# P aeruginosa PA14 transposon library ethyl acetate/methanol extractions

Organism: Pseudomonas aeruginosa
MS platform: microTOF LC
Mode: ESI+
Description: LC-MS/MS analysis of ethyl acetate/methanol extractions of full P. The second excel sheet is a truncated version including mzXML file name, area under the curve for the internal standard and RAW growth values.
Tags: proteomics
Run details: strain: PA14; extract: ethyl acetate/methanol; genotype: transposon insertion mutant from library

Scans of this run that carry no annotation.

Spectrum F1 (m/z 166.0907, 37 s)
mass_to_charge = [77.0379,79.0558,91.0562,93.0736,95.0492,98.9942,102.0424,103.0552,104.0580,105.0419,109.0746,118.0701,119.0727,120.0811,121.0859]
i = [0.064,0.135,0.190,0.044,0.108,0.044,0.049,1.000,0.088,0.042,0.040,0.085,0.050,0.653,0.142]

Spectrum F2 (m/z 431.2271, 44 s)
mass_to_charge = [70.0704,84.0843,86.1024,140.1503,148.0607,157.1053,167.0794,169.1352,181.0962,185.0959,197.1230,203.1028,209.1425,213.0785,215.1491,216.0944,217.1031,228.1390,235.0968,244.1318,245.1142,252.0935,261.1503,332.1436,333.1522,359.1307,385.2082]
i = [0.085,0.085,0.093,0.077,0.071,0.077,0.099,0.187,0.052,0.082,0.102,0.338,0.082,0.058,0.055,0.074,0.157,0.063,0.143,0.143,0.088,0.085,0.074,1.000,0.052,0.055,0.066]

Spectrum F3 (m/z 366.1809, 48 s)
mass_to_charge = [70.0652,110.0711,111.0677,119.0591,136.0750,149.0716,150.0616,173.1316,180.0174,203.1042,211.1017,215.1308,228.0431,229.1502,235.1284,241.0645,246.1282,269.1092,270.1312,281.0888,284.2717,299.0535,303.1126,330.1994,339.2184]
i = [0.061,0.341,0.068,0.164,0.260,0.132,0.068,0.093,0.087,1.000,0.061,0.074,0.080,0.418,0.077,0.087,0.109,0.051,0.061,0.180,0.093,0.080,0.090,0.100,0.080]

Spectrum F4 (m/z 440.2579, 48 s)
mass_to_charge = [91.0617,116.0804,130.0505,136.0756,147.0822,148.0771,169.1384,171.1580,176.0880,198.1287,200.1435,203.0997,209.0783,213.0898,215.1495,224.0851,225.0594,227.1033,229.1557,230.1146,244.1306,245.1378,248.1323,291.0935,300.1679,301.0741,314.0744,326.2087,327.2479,336.2314]
i = [0.040,0.063,0.045,0.051,0.115,0.077,0.376,0.055,0.040,0.047,0.043,0.176,0.051,0.128,0.038,0.055,0.049,0.132,0.069,0.334,1.000,0.243,0.053,0.055,0.057,0.057,0.061,0.045,0.053,0.061]

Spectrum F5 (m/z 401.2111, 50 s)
mass_to_charge = [70.0671,127.0838,130.0542,154.8545,155.0856,159.0789,160.0773,169.1293,170.1421,185.1072,188.0675,190.0921,197.1251,200.0804,205.0829,206.1028,207.1473,211.1016,239.0596,256.1278,269.1216,284.1320,302.1344,303.1345,339.1479,347.2009,356.2141]
i = [0.226,0.051,0.046,0.032,0.230,0.066,0.063,0.119,0.063,0.063,0.049,0.049,0.075,0.063,0.136,0.054,0.046,0.032,0.043,0.041,0.039,0.153,1.000,0.070,0.070,0.060,0.034]

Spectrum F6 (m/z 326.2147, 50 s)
mass_to_charge = [70.0652,84.0787,86.0952,116.0699,147.0473,178.0302,183.1525,191.0336,201.1728,211.1479,213.1232,214.1232,215.1401,257.0671,322.3977]
i = [0.180,0.066,0.125,0.074,0.042,0.070,0.100,0.062,0.062,0.064,1.000,0.172,0.062,0.047,0.079]

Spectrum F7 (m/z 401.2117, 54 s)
mass_to_charge = [70.0651,72.0908,85.0456,120.0695,130.0540,153.9829,155.0822,167.0794,169.1358,177.0447,195.1608,196.1504,197.1287,205.0852,206.0749,223.1505,241.0739,256.1273,272.1516,288.2073,302.1330,303.1483,312.1166,340.1576,354.1832,366.1587,383.1717]
i = [0.584,0.095,0.068,0.108,0.071,0.089,0.154,0.089,0.157,0.083,0.098,0.077,0.157,0.215,0.083,0.065,0.062,0.089,0.077,0.074,1.000,0.102,0.058,0.058,0.058,0.062,0.102]

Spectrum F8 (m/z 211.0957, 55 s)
mass_to_charge = [72.0475,83.0588,98.0579,102.0360,110.0741,114.0972,140.0522,140.1427,142.0659,146.0902,162.1076,168.0681,179.0605,182.0754,183.0927,184.1109,192.0743,194.1203,196.0647,197.0662]
i = [0.068,0.054,0.058,0.080,0.316,0.061,0.097,0.049,0.092,0.102,0.056,1.000,0.109,0.066,0.238,0.066,0.071,0.090,0.229,0.063]

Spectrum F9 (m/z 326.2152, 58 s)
mass_to_charge = [86.0952,116.1010,147.0550,148.0848,152.0985,167.0632,191.0336,196.1240,211.1456,213.1246,214.1227,280.1277]
i = [0.122,0.051,0.051,0.065,0.059,0.055,0.053,0.072,0.171,1.000,0.042,0.059]

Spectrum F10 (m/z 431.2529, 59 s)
mass_to_charge = [86.0952,113.1056,130.0542,147.0782,185.0984,185.1765,188.1548,195.1077,197.1340,199.0718,217.1205,227.1583,235.0805,240.0937,244.1329,254.1220,258.1208,274.1430,283.1121,332.1497,333.1410,411.2560]
i = [0.046,0.046,0.086,0.064,0.073,0.046,0.077,0.058,0.113,0.049,1.000,0.060,0.051,0.062,0.122,0.046,0.055,0.062,0.082,0.128,0.042,0.051]

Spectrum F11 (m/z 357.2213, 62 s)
mass_to_charge = [70.0619,84.0434,84.0843,86.0971,87.1034,98.0642,110.0755,116.0733,125.0724,130.0495,133.0292,141.0704,147.0765,148.0746,149.0868,154.0224,167.0794,181.0962,185.1588,189.0912,195.0717,198.1250,208.1112,226.1024,227.1099,228.1100,228.1870,230.0588,241.0837,244.1322,245.1286,247.1286,355.2875]
i = [0.126,0.047,0.057,0.142,0.059,0.047,0.069,0.050,0.069,0.208,0.085,0.055,0.524,0.126,0.083,0.078,0.055,0.109,0.118,0.111,0.057,0.047,0.078,0.064,0.228,0.114,0.047,0.066,0.050,1.000,0.057,0.057,0.050]

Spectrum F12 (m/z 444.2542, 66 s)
mass_to_charge = [70.0669,94.0663,101.0789,123.0562,124.0481,130.0903,133.0660,140.0712,147.0780,152.0748,157.0920,167.0832,173.1313,184.1095,185.0960,186.1055,198.1283,199.1075,202.1191,212.1033,213.0892,215.1406,216.1467,217.1170,230.1180,231.1289,233.0799,234.1033,244.1311,251.1329,266.1076,293.1630,309.1679,314.1642,409.2027,426.2288]
i = [0.263,0.095,0.062,0.111,0.079,0.081,0.062,0.290,0.076,0.073,0.087,0.092,0.219,0.201,0.325,0.081,0.076,0.087,0.266,0.244,0.192,1.000,0.065,0.073,0.897,0.070,0.065,0.065,0.285,0.065,0.125,0.089,0.117,0.079,0.070,0.073]

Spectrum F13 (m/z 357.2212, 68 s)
mass_to_charge = [71.0664,84.0436,98.0581,117.0714,130.0510,131.0519,147.0781,148.0613,183.0576,183.1475,185.1679,197.1340,199.1348,211.1507,212.9858,223.1128,226.1220,227.1032,239.0990,244.1313,245.1371,252.1040,288.2079]
i = [0.054,0.068,0.048,0.041,0.122,0.058,0.524,0.044,0.043,0.051,0.039,0.051,0.066,0.090,0.044,0.037,0.034,0.243,0.049,1.000,0.128,0.048,0.051]

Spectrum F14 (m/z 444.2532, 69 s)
mass_to_charge = [83.0590,84.0494,86.0943,101.0727,105.9227,120.0697,133.0589,140.0689,141.0726,147.0782,157.1153,166.0947,168.0699,169.1375,181.0965,184.1138,185.0960,185.1661,186.1017,194.1029,197.1251,202.1138,212.0990,213.0987,214.0849,215.1421,216.1304,217.1079,230.1161,244.1277,251.0930,286.0800,298.1943,309.1460,316.1903,408.1983]
i = [0.051,0.042,0.078,0.078,0.053,0.076,0.074,0.149,0.048,0.053,0.055,0.055,0.057,0.067,0.044,0.116,0.072,0.072,0.057,0.046,0.069,0.076,0.120,0.082,0.055,1.000,0.053,0.095,0.341,0.080,0.057,0.055,0.059,0.063,0.044,0.067]

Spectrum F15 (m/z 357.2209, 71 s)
mass_to_charge = [70.0653,84.0437,86.0953,98.0583,101.0664,116.0737,129.0676,130.0518,136.0758,147.0783,148.0851,155.1562,167.0842,169.1295,183.1469,187.0202,195.0812,212.1497,227.1033,231.0855,244.1310,245.1322,256.1689,260.0963,277.0853,303.0797,308.1721,310.1110,313.1153,357.2257]
i = [0.151,0.073,0.085,0.055,0.065,0.082,0.032,0.114,0.042,0.379,0.042,0.045,0.068,0.038,0.038,0.050,0.050,0.029,0.180,0.036,1.000,0.114,0.030,0.030,0.038,0.029,0.036,0.036,0.042,0.033]

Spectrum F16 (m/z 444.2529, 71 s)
mass_to_charge = [84.0437,86.0953,87.0561,101.0728,122.0687,139.0812,140.0738,141.1146,147.0829,149.0796,168.0701,184.1036,185.0971,185.1800,186.0960,188.0677,212.1033,213.0903,213.1722,215.1432,216.1450,217.1176,225.0692,230.1148,234.0308,240.0761,244.1307,245.1295,264.1321,279.1369,294.1578,295.9096,300.9860,329.1861,331.1674,426.2432]
i = [0.084,0.071,0.078,0.062,0.051,0.082,0.342,0.051,0.096,0.051,0.044,0.111,0.122,0.067,0.069,0.062,0.044,0.116,0.060,1.000,0.200,0.140,0.049,0.544,0.047,0.064,0.098,0.053,0.084,0.047,0.058,0.047,0.049,0.051,0.069,0.047]

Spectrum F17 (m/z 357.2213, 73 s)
mass_to_charge = [70.0654,84.0438,86.0996,116.0758,130.0555,131.0523,139.0513,147.0747,153.1068,181.1056,183.1537,185.1683,201.1191,215.2622,224.0379,227.1031,229.1519,244.1292,245.1373,246.1387,256.1692,257.0780,339.2074]
i = [0.182,0.153,0.156,0.248,0.386,0.072,0.075,0.625,0.066,0.078,0.075,0.055,0.058,0.092,0.063,0.357,0.095,1.000,0.317,0.055,0.078,0.066,0.084]

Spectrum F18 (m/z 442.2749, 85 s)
mass_to_charge = [70.0677,72.0855,87.1035,108.0455,133.0588,147.0859,173.1231,185.1645,197.1339,211.1201,213.0974,214.1257,217.1172,227.1103,230.1174,231.1185,244.1308,245.1291,257.7113,310.2003,327.1763,328.1455]
i = [0.089,0.047,0.067,0.069,0.067,0.060,0.051,0.118,0.051,0.047,0.118,0.058,0.049,0.056,1.000,0.089,0.114,0.047,0.058,0.069,0.047,0.042]

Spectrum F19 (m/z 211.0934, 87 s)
mass_to_charge = [64.9858,98.0582,129.0519,144.1402,154.0940,155.0636,168.0706,169.0755,170.0674,181.0709,183.0908,184.0988,192.0667,193.0743,194.1208,196.0668,197.0665,211.0911]
i = [0.032,0.030,0.024,0.042,0.047,0.032,1.000,0.046,0.044,0.030,0.203,0.045,0.030,0.030,0.049,0.090,0.054,0.560]

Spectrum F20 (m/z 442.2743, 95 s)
mass_to_charge = [70.0651,86.0961,133.0552,139.0810,169.1374,182.0842,185.1678,197.1249,199.1077,212.1029,213.0854,214.1034,226.1219,230.1136,231.1152,233.0621,234.0791,244.1305,291.0063,329.1926,416.1436,423.2341]
i = [0.078,0.254,0.095,0.083,0.075,0.053,0.133,0.068,0.068,0.073,0.312,0.068,0.068,1.000,0.093,0.131,0.068,0.317,0.088,0.033,0.053,0.058]

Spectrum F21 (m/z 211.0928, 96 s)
mass_to_charge = [107.0473,117.0576,121.0775,125.0512,125.9795,154.0701,156.0862,157.0753,166.1244,167.0613,168.0668,169.0707,182.0786,183.0926,184.0851,196.0633,197.0674]
i = [0.055,0.058,0.060,0.055,0.078,0.108,0.048,0.075,0.048,0.060,0.759,0.271,0.085,1.000,0.055,0.424,0.070]

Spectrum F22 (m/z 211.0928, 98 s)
mass_to_charge = [95.0518,98.0644,110.0756,141.0574,154.0780,166.0677,167.1208,168.0695,169.0739,170.0754,171.8005,181.0835,182.0826,183.0953,184.0954,195.0541,196.0645,197.0707]
i = [0.048,0.025,0.040,0.034,0.030,0.029,0.036,1.000,0.118,0.033,0.023,0.033,0.064,0.345,0.059,0.032,0.450,0.066]

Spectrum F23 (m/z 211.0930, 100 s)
mass_to_charge = [114.9226,118.0526,119.0520,148.0303,149.1103,156.0940,168.0703,169.0717,171.0630,175.9270,181.0750,183.0940,184.0909,193.0773,196.0634,197.0710,209.0729]
i = [0.035,0.027,0.025,0.033,0.030,0.029,1.000,0.072,0.030,0.023,0.040,0.237,0.084,0.028,0.498,0.158,0.024]

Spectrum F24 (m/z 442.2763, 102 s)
mass_to_charge = [70.0649,86.0968,133.0612,147.0764,173.1290,185.1658,201.1271,213.0919,214.0903,227.0999,230.1156,231.1204,233.0719,244.1311,245.1389,327.1871,329.1850]
i = [0.050,0.125,0.074,0.065,0.059,0.131,0.021,0.281,0.021,0.024,1.000,0.082,0.069,0.149,0.021,0.027,0.042]

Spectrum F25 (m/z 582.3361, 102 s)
mass_to_charge = [84.0809,86.0950,129.1044,167.0845,170.1333,195.0752,204.1031,209.1331,212.1051,215.1411,216.1317,222.1250,225.1296,227.1392,239.1529,240.1320,244.1394,250.1236,257.1584,268.1389,293.2064,306.1437,310.1211,333.1519,343.2352,344.2216,351.1629,365.6829,368.1977,369.1856,386.2188,465.2492,468.9236,536.3068,537.3110,582.3295]
i = [0.071,0.078,1.000,0.066,0.066,0.259,0.066,0.068,0.198,0.983,0.071,0.073,0.110,0.076,0.103,0.553,0.068,0.073,0.112,0.064,0.068,0.093,0.066,0.152,0.345,0.071,0.249,0.073,0.465,0.086,0.071,0.135,0.095,0.071,0.076,0.489]

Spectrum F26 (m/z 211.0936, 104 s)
mass_to_charge = [141.0567,167.0597,168.0689,169.0732,181.0761,182.0865,183.0914,184.0962,193.0795,196.0650,197.0683]
i = [0.022,0.020,1.000,0.125,0.050,0.031,0.277,0.046,0.037,0.358,0.091]

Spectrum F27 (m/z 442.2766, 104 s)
mass_to_charge = [70.0682,86.0971,126.0581,133.0671,147.0758,173.1307,185.1664,186.1652,213.0922,227.1033,230.1155,231.1181,233.0657,244.1304]
i = [0.042,0.041,0.020,0.026,0.068,0.058,0.123,0.022,0.224,0.030,1.000,0.131,0.035,0.333]

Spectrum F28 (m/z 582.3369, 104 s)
mass_to_charge = [84.0844,129.1030,136.0670,137.0736,139.9466,167.0832,195.0734,199.0715,208.0929,210.1300,215.1407,216.1448,219.0938,226.1610,229.1317,230.1073,239.1448,240.1289,244.1318,247.1388,263.1150,306.1493,333.1713,343.2354,344.1783,351.1645,354.2072,367.1597,368.1954,369.1985,374.2038,438.2482,465.2353,466.2501,536.3196,565.3134]
i = [0.052,1.000,0.056,0.065,0.059,0.057,0.136,0.059,0.054,0.061,0.722,0.052,0.052,0.063,0.056,0.059,0.102,0.278,0.071,0.054,0.056,0.056,0.054,0.125,0.103,0.171,0.063,0.090,0.199,0.054,0.079,0.054,0.241,0.065,0.094,0.080]

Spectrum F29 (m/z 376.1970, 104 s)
mass_to_charge = [70.0651,116.0734,120.0486,124.1191,125.0796,136.0828,142.0735,144.0710,148.0381,153.0992,163.0830,167.1371,181.0979,182.1098,183.1507,215.1585,219.1505,221.1555,226.1121,229.1552,230.1846,231.1624,239.1364,240.1437,248.1017,248.1820,259.0224,262.0988,263.1111,264.1150,267.1368,279.1254,294.1789,312.1945,313.1905,316.1671]
i = [0.085,0.079,0.124,0.099,0.119,0.099,0.124,0.071,0.088,0.370,0.121,0.093,0.243,0.071,0.161,0.082,0.085,0.082,0.073,0.799,0.076,0.076,0.311,0.155,0.102,0.076,0.076,0.082,0.141,0.076,0.071,0.093,0.076,1.000,0.099,0.079]

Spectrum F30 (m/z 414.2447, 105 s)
mass_to_charge = [86.0951,143.1224,147.0799,165.0997,171.1298,197.1427,213.1260,227.1012,229.1536,235.1333,241.1136,244.1329,245.1263,253.1776,338.1386,346.2034,354.1353,369.1762]
i = [0.083,0.281,0.134,0.053,0.070,0.053,0.559,0.262,0.123,0.112,0.064,1.000,0.067,0.061,0.053,0.107,0.059,0.043]

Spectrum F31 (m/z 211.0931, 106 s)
mass_to_charge = [140.0525,168.0705,169.0725,181.0838,182.0860,183.0938,184.0970,196.0652,197.0694,211.0894]
i = [0.021,1.000,0.106,0.022,0.041,0.380,0.040,0.342,0.066,0.647]

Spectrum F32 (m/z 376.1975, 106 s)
mass_to_charge = [71.0718,84.0436,86.0657,98.0582,107.0606,111.1013,113.0717,115.0732,116.0736,125.0727,132.0755,135.0936,153.0993,172.0765,181.0943,182.1446,183.1488,199.1169,207.0740,211.1480,221.1513,227.0432,229.1551,230.1593,239.1409,241.2130,254.1323,263.1116,267.1351,294.1812,295.1861,312.1940,313.1889,331.1779,341.1583,358.1837]
i = [0.082,0.082,0.114,0.079,0.065,0.125,0.063,0.084,0.076,0.153,0.098,0.221,0.207,0.131,0.289,0.082,0.114,0.093,0.090,0.079,0.082,0.074,0.572,0.305,0.488,0.065,0.065,0.093,0.155,0.223,0.071,1.000,0.172,0.074,0.095,0.079]

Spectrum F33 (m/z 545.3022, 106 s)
mass_to_charge = [74.0633,119.0830,142.0890,147.0783,153.1012,171.1080,184.1113,195.0805,199.1125,202.1155,203.1016,204.0829,212.1010,213.0898,215.1402,216.1406,217.0877,227.1601,230.1135,231.1122,247.1062,254.1628,266.1082,283.1016,284.1321,287.1326,288.1322,296.1283,298.1816,314.1247,316.1909,317.1844,319.1670,329.1742,331.1674,416.7423]
i = [0.116,0.143,0.069,0.081,0.112,0.058,0.104,0.148,0.152,0.268,0.191,0.073,0.112,0.164,1.000,0.112,0.127,0.087,0.981,0.270,0.075,0.062,0.071,0.060,0.091,0.121,0.073,0.060,0.064,0.085,0.091,0.119,0.067,0.060,0.599,0.075]

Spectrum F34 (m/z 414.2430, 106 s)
mass_to_charge = [72.0856,86.0953,97.0760,112.1113,115.0868,116.0736,130.0490,147.0762,153.0592,169.1001,171.1413,175.1167,177.0281,182.0672,182.1360,183.0921,195.1523,196.0705,213.1241,214.1259,215.1366,227.0992,229.1611,231.0950,231.1629,243.9039,244.1335,245.1165,276.1627,278.1258,298.1614,303.1349,311.1330,345.1493,403.1402]
i = [0.050,0.063,0.037,0.065,0.054,0.069,0.138,0.227,0.061,0.048,0.086,0.045,0.052,0.058,0.045,0.039,0.054,0.039,0.658,0.097,0.063,0.073,0.058,0.046,0.050,0.028,1.000,0.059,0.045,0.052,0.058,0.039,0.039,0.039,0.037]

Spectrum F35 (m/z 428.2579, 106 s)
mass_to_charge = [70.0759,72.0856,84.0845,86.0983,102.0555,115.0868,116.0736,124.0058,129.1037,130.0529,147.0764,153.1144,157.1328,169.0796,183.1518,185.1037,189.0829,197.1286,198.1377,207.0912,215.1437,217.1232,227.1095,229.1531,236.1024,244.1302,245.1323,276.1627,281.1316,311.0319,313.1827,411.1529,413.1975,420.9428]
i = [0.032,0.040,0.027,0.040,0.073,0.079,0.078,0.023,0.037,0.096,0.196,0.033,0.072,0.032,0.040,0.024,0.034,0.082,0.052,0.026,0.035,0.211,0.145,0.026,0.049,1.000,0.075,0.045,0.026,0.031,0.024,0.028,0.024,0.038]

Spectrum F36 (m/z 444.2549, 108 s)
mass_to_charge = [70.0662,84.0474,86.0956,128.1062,130.0499,133.0589,147.0780,169.1339,173.1303,174.1281,185.1648,197.1262,198.1287,201.1211,213.0888,226.1125,227.1061,230.1141,231.1153,244.1309,245.1372,329.1803]
i = [0.061,0.028,0.070,0.033,0.113,0.026,0.300,0.060,0.242,0.048,0.038,0.050,0.026,0.062,0.087,0.021,0.119,0.355,0.040,1.000,0.098,0.024]

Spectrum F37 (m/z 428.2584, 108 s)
mass_to_charge = [70.0652,84.0787,86.0958,120.0767,127.1269,129.0892,130.0502,145.0983,147.0768,156.0704,157.1372,169.1332,170.1338,183.1525,185.1025,195.1114,198.1231,199.1079,201.0915,208.0749,211.1635,213.1224,217.1080,221.1085,226.1221,227.1068,231.1725,238.0751,244.0128,244.1287,245.1308,255.1291,261.1405,296.1615,357.2122,377.1449]
i = [0.051,0.036,0.053,0.048,0.044,0.055,0.139,0.040,0.496,0.044,0.038,0.051,0.051,0.070,0.047,0.061,0.050,0.071,0.050,0.037,0.048,0.053,0.041,0.038,0.058,0.203,0.043,0.038,0.058,1.000,0.185,0.043,0.040,0.038,0.062,0.038]

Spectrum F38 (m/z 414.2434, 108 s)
mass_to_charge = [70.0666,84.0845,86.0952,127.0838,130.0470,143.1189,147.0767,153.0947,171.1480,183.1171,187.0810,193.1362,196.0699,197.1325,201.1277,209.0876,213.1260,214.1266,215.1028,216.1417,226.1236,227.1028,228.1049,240.0956,243.1174,244.1285,245.1347,246.1467,277.1380,278.1506,284.1858,286.1556,312.2133,318.0974,359.2522,395.2316]
i = [0.110,0.025,0.039,0.031,0.025,0.101,0.425,0.035,0.093,0.043,0.028,0.035,0.034,0.041,0.023,0.024,0.473,0.107,0.043,0.044,0.030,0.214,0.036,0.027,0.031,1.000,0.104,0.045,0.030,0.045,0.028,0.024,0.030,0.032,0.028,0.027]

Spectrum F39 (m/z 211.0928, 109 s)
mass_to_charge = [70.0706,106.0540,141.0500,154.0702,159.0307,167.0715,168.0680,169.0737,177.0536,182.0794,183.0945,184.1372,185.0725,196.0668,197.0714]
i = [0.087,0.073,0.049,0.064,0.047,0.082,1.000,0.040,0.108,0.054,0.452,0.075,0.059,0.379,0.153]

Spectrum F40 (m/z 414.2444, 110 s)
mass_to_charge = [70.0658,86.0968,115.0956,130.0547,143.1156,147.0758,171.1204,197.0752,199.1118,213.1228,214.1264,227.1039,244.1311,245.1333,246.1421]
i = [0.183,0.132,0.027,0.141,0.203,0.489,0.043,0.021,0.036,0.212,0.057,0.159,1.000,0.131,0.022]
